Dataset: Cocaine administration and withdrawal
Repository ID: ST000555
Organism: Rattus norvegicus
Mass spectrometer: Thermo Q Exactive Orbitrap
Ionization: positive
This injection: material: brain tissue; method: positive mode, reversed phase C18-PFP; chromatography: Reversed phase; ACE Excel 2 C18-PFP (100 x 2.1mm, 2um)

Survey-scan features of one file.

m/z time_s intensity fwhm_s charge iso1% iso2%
798.6 292 3.0e4 4 1 51 -
800.3 292 2.9e4 5 - - -
907.2 292 1.1e5 2 - - -
827.1 292 9.6e4 2 - - -
803.5 292 7.6e4 2 - - -
906.3 292 6.1e4 5 - - -
830.5 292 5.4e4 4 - - -
850.8 292 3.9e4 4 - - -
978.5 292 3.8e4 3 - - -
885.9 292 3.6e4 3 - - -
994.2 292 3.4e4 4 - - -
206.2 293 4.9e4 11 - - -
877.6 293 7.3e4 3 - - -
497.9 293 3.1e4 2 - - -
863.6 294 5.9e4 3 - - -
996.0 294 3.3e4 2 - - -
851.5 294 2.8e4 2 - - -
804.0 294 2.8e4 3 - - -
95.3 295 1.1e5 3 - - -
200.9 295 5.9e4 16 - - -
183.2 295 4.2e4 5 - - -
352.0 295 3.4e4 1 - - -
262.9 296 9.9e4 3 1 28 -
404.2 296 8.1e4 2 - - -
293.1 296 4.4e4 6 - - -
506.0 296 3.8e4 3 - - -
379.1 296 3.2e4 3 - - -
278.2 296 2.8e4 4 - - -
253.1 296 1.1e5 3 - - -
376.8 296 1.0e5 2 - - -
405.1 296 9.9e4 2 - - -
406.6 296 8.5e4 3 - - -
408.5 296 8.3e4 2 - - -
405.9 296 7.7e4 2 - - -
390.5 296 7.1e4 2 - - -
265.0 296 7.0e4 3 - - -
365.0 296 5.9e4 1 - - -
292.3 296 4.2e4 4 - - -
508.3 296 3.9e4 2 - - -
545.3 296 3.3e4 2 - - -
389.8 296 3.1e4 3 - - -
403.4 296 3.1e4 3 - - -
276.3 296 3.0e4 3 - - -
373.1 296 2.8e4 4 - - -
308.5 296 2.8e4 3 - - -
293.8 297 8.0e4 3 - - -
270.1 297 6.2e4 3 - - -
262.2 297 4.7e4 3 - - -
275.1 297 2.7e4 4 - - -
310.4 297 2.6e4 5 - - -
470.2 298 3.0e4 4 1 40 -
475.4 298 2.8e4 4 - - -
231.2 298 4.2e4 3 - - -
433.3 298 2.7e4 2 - - -
195.9 299 8.7e4 18 - - -
930.7 299 7.1e4 3 - - -
505.5 299 6.2e4 3 1 41 -
294.1 299 5.5e4 4 - - -
500.2 299 3.8e4 4 - - -
350.2 299 2.8e4 4 - - -
179.2 299 1.2e5 2 - - -
244.1 299 2.7e4 4 - - -
467.3 300 5.8e4 2 - - -
451.1 300 5.0e4 2 - - -
498.1 300 7.9e4 2 1 31 -
343.2 300 4.5e4 2 - - -
503.4 300 3.4e4 2 - - -
338.2 300 2.7e4 3 - - -
246.2 301 4.4e4 4 - - -
250.2 301 3.2e4 2 - - -
249.2 301 3.1e4 7 - - -
304.1 301 2.7e4 5 - - -
326.5 301 1.1e5 2 - - -
383.9 301 5.4e4 2 - - -
232.0 302 4.9e4 3 - - -
215.2 302 4.6e4 4 - - -
269.2 302 3.9e4 4 - - -
264.0 302 3.6e4 2 - - -
300.2 303 1.2e5 2 - - -
95.5 303 1.0e5 8 - - -
258.1 303 9.4e4 2 - - -
234.1 303 6.6e4 5 - - -
241.1 303 5.6e4 2 - - -
86.6 303 4.6e4 5 - - -
301.2 303 4.4e4 2 - - -
337.2 303 3.5e4 2 - - -
222.2 303 2.9e4 16 - - -
286.1 303 2.9e4 6 - - -
254.2 303 2.8e4 3 - - -
489.3 303 4.2e4 3 1 34 -
233.2 303 3.2e4 9 - - -
271.2 304 1.0e5 2 - - -
248.1 304 6.0e4 2 - - -
447.1 304 4.3e4 2 - - -
469.3 304 3.5e4 2 - - -
599.8 304 3.4e4 2 1 40 -
239.2 304 7.0e4 4 - - -
563.4 304 4.9e4 3 1 37 -
558.3 304 4.4e4 2 1 50 -
533.4 304 3.0e4 5 1 55 -
